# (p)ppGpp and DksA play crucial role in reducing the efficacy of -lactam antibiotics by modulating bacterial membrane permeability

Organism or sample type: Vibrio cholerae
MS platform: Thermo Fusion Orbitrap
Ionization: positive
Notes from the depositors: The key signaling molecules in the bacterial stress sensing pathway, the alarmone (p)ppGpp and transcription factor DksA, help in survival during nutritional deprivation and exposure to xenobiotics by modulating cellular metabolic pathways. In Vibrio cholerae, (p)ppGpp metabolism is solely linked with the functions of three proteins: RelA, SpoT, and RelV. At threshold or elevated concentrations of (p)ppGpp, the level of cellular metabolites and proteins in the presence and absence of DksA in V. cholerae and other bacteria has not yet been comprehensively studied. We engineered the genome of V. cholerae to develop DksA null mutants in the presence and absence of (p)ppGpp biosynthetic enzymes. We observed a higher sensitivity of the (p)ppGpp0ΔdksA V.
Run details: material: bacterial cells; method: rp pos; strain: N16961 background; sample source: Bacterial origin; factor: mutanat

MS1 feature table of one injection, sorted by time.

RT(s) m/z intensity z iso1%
58 362.9853 2.1e4 - -
58 234.9536 2.0e4 - -
58 233.9459 1.8e4 - -
58 441.0190 1.6e4 - -
58 203.0037 1.6e4 - -
58 291.0198 1.4e4 - -
58 176.9975 1.0e4 - -
58 404.9744 8.5e3 - -
58 652.0531 8.2e3 - -
58 223.0029 5.7e3 - -
58 589.0446 5.3e3 - -
58 164.9845 5.2e3 - -
58 285.2425 4.0e3 - -
59 322.9929 4.2e4 - -
59 321.9619 2.5e4 - -
59 167.0915 1.8e4 - -
59 119.0856 1.2e4 - -
59 237.0793 1.2e4 - -
59 205.0474 6.7e3 - -
59 115.0389 6.4e3 - -
59 205.1223 5.0e3 - -
61 341.0035 3.3e4 - -
61 347.0253 2.5e4 - -
61 225.0430 5.1e3 - -
63 162.9737 4.3e4 - -
63 240.9877 3.6e4 - -
63 159.0310 2.3e4 - -
63 178.9461 2.0e4 - -
63 484.2018 1.9e4 - -
63 225.0101 1.3e4 - -
63 209.9644 1.2e4 - -
63 299.0849 9.7e3 - -
63 165.0067 9.2e3 - -
63 223.9437 7.5e3 - -
63 192.1054 5.6e3 - -
63 431.0682 3.5e3 - -
65 248.1323 4.4e4 - -
65 80.0208 2.7e4 - -
65 194.9903 1.9e4 - -
65 180.9843 1.7e4 - -
